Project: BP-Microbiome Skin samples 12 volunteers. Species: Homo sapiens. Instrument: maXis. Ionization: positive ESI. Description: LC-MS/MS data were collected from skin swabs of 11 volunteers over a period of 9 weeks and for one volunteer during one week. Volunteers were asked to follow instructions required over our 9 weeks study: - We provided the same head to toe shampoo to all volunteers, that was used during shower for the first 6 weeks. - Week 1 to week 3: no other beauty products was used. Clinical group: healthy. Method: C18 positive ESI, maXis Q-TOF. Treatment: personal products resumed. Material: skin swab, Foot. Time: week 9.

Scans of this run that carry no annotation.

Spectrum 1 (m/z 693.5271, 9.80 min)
mz: [87.0425, 115.1069, 116.1180, 117.0889, 137.1088, 173.1541, 174.1618, 175.0389, 177.1156, 226.9482, 227.1969, 228.2048, 241.1926, 243.1695, 245.1513, 259.2043, 283.2577, 284.2630, 284.8198, 298.7388, 308.2511, 328.2611, 330.7402, 364.7462, 395.8820, 405.2636, 434.7680, 487.3218, 505.3507, 557.7020, 569.9084, 677.4866, 678.9569, 685.5236, 691.1373, 691.6061]
intensity: [588, 404, 432, 900, 453, 999, 475, 411, 369, 425, 432, 404, 453, 468, 418, 567, 978, 369, 397, 489, 482, 539, 475, 418, 510, 418, 383, 376, 390, 376, 411, 432, 383, 581, 581, 617]

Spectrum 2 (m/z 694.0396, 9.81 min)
mz: [115.1086, 118.1018, 131.0669, 173.1554, 190.9082, 205.1974, 214.1492, 216.9189, 220.1633, 243.1702, 269.7178, 283.2649, 284.2595, 284.2823, 284.8443, 291.2180, 301.2185, 303.8250, 310.2027, 323.1604, 330.2353, 371.2570, 423.8953, 456.5357, 457.2581, 484.3654, 488.7856, 546.9257, 554.8998, 657.4285, 685.0019, 687.4860, 688.0073, 691.6140, 692.0739, 692.2269]
intensity: [539, 532, 355, 999, 447, 434, 361, 473, 381, 467, 401, 868, 394, 408, 486, 361, 408, 342, 539, 460, 421, 460, 368, 493, 342, 414, 401, 421, 401, 375, 355, 473, 414, 565, 440, 348]

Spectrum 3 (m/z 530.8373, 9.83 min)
mz: [90.9755, 133.0772, 158.9576, 184.8870, 190.9365, 198.8568, 208.9446, 226.9531, 228.0071, 281.0820, 282.8947, 290.1630, 294.9641, 297.8630, 301.1107, 324.8849, 327.7901, 329.2422, 329.3252, 334.1552, 352.8034, 362.9306, 365.0469, 394.0417, 412.7787, 416.2432, 437.7710, 447.7052, 466.1208, 466.7391, 488.7587, 497.5082, 514.5094, 528.4092]
intensity: [385, 101, 321, 449, 742, 247, 724, 999, 183, 403, 312, 495, 156, 321, 504, 412, 229, 238, 403, 174, 403, 412, 266, 578, 394, 376, 376, 339, 137, 440, 238, 550, 284, 486]

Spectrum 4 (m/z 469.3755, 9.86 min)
mz: [90.9736, 133.0864, 162.9037, 172.1086, 175.0262, 184.8816, 206.8808, 216.9245, 226.2126, 226.9547, 242.9283, 258.8961, 301.1279, 301.2245, 320.8094, 335.8144, 336.2809, 340.2735, 361.8218, 379.7932, 400.8186, 402.7401, 421.3529, 423.3670, 426.7236, 433.7789, 451.3046, 451.3553, 460.8226, 467.1730, 467.3320, 467.4136, 467.4953, 467.5426, 467.8306, 469.3761]
intensity: [251, 364, 225, 271, 463, 318, 417, 291, 390, 304, 337, 370, 258, 291, 265, 218, 298, 331, 199, 417, 251, 284, 245, 251, 357, 146, 192, 218, 284, 304, 165, 304, 172, 291, 423, 999]

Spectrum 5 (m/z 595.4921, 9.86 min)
mz: [78.9178, 158.9658, 177.1127, 184.8086, 184.8910, 199.1625, 200.9564, 226.8769, 226.9444, 226.9644, 244.9495, 255.2386, 261.1030, 279.2320, 288.1449, 294.9437, 312.8339, 320.8592, 336.9374, 344.7546, 362.9188, 377.2946, 388.8462, 389.8425, 395.0092, 411.3703, 449.3893, 507.0738, 516.8388, 525.8761, 560.5518, 577.5330, 579.4455, 591.0837, 593.4592, 595.4880]
intensity: [364, 593, 645, 583, 468, 343, 395, 468, 937, 624, 406, 541, 395, 593, 343, 479, 479, 385, 635, 406, 999, 489, 479, 437, 520, 364, 437, 395, 395, 603, 479, 572, 552, 468, 656, 812]

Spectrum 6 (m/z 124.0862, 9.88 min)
mz: [83.0574, 85.8856, 107.0546, 124.0852]
intensity: [88, 105, 76, 999]

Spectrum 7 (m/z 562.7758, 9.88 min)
mz: [120.9861, 138.9052, 145.0996, 158.9613, 177.1023, 198.0728, 209.9172, 211.0882, 225.1825, 226.9502, 242.8510, 242.8944, 244.8471, 246.9263, 252.8751, 263.2374, 266.8492, 269.8158, 272.9104, 301.8669, 302.8105, 309.2546, 326.8841, 344.8879, 365.7427, 369.8105, 370.7936, 425.8950, 428.1297, 428.8169, 494.1313, 496.4097, 498.7555, 559.5079, 559.8889, 560.4278]
intensity: [339, 478, 400, 721, 625, 487, 391, 426, 521, 999, 565, 417, 287, 339, 278, 382, 374, 408, 452, 469, 339, 487, 452, 313, 504, 304, 365, 426, 374, 460, 356, 408, 278, 591, 348, 513]

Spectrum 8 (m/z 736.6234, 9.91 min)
mz: [117.0886, 120.9795, 135.0061, 141.0714, 158.9547, 177.1446, 191.0301, 224.8336, 226.9450, 227.1958, 233.1723, 238.8957, 242.8510, 242.8975, 255.2325, 283.2562, 301.2075, 322.9174, 375.2473, 380.8131, 396.7855, 430.9148, 437.1810, 439.3409, 499.9238, 510.3788, 532.8792, 602.8871, 634.5612, 642.4728, 648.7513, 666.6764, 670.5986, 672.6748, 683.4678, 689.0087]
intensity: [451, 451, 538, 528, 509, 663, 461, 586, 960, 884, 461, 624, 461, 567, 586, 461, 509, 605, 413, 461, 547, 999, 711, 480, 720, 557, 624, 471, 567, 500, 471, 413, 634, 528, 432, 432]

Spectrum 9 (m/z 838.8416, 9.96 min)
mz: [90.9736, 226.9491, 282.8915, 297.2699, 306.8957, 307.2719, 330.8495, 388.8149, 389.7170, 400.7989, 414.8696, 418.8838, 420.8757, 494.5200, 520.7466, 540.9075, 541.7725, 554.6841, 560.7167, 565.7791, 576.7738, 590.7167, 614.1657, 680.1920, 691.7349, 700.6940, 700.7676, 713.1147, 772.6830, 774.7068, 789.7575, 794.3676, 819.8776, 823.3934, 836.7037, 836.7554]
intensity: [400, 999, 536, 272, 376, 352, 376, 376, 312, 288, 360, 328, 264, 440, 288, 376, 360, 264, 368, 288, 272, 256, 296, 464, 264, 272, 376, 296, 288, 328, 416, 312, 320, 280, 320, 264]

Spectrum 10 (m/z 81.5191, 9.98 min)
mz: [79.0167]
intensity: [999]

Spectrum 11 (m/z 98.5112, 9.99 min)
mz: [77.9986, 79.0168, 82.9974, 86.0007, 87.0032, 88.0010, 88.0211, 88.0396, 90.9432, 96.0086, 97.0077]
intensity: [122, 210, 52, 73, 913, 42, 360, 49, 42, 999, 127]

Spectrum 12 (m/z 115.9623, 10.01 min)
mz: [75.0251, 81.9359, 83.9255, 92.0136, 94.0225, 97.9709, 103.0144, 110.9604, 112.9841, 113.9591]
intensity: [518, 410, 178, 580, 740, 490, 526, 518, 544, 999]
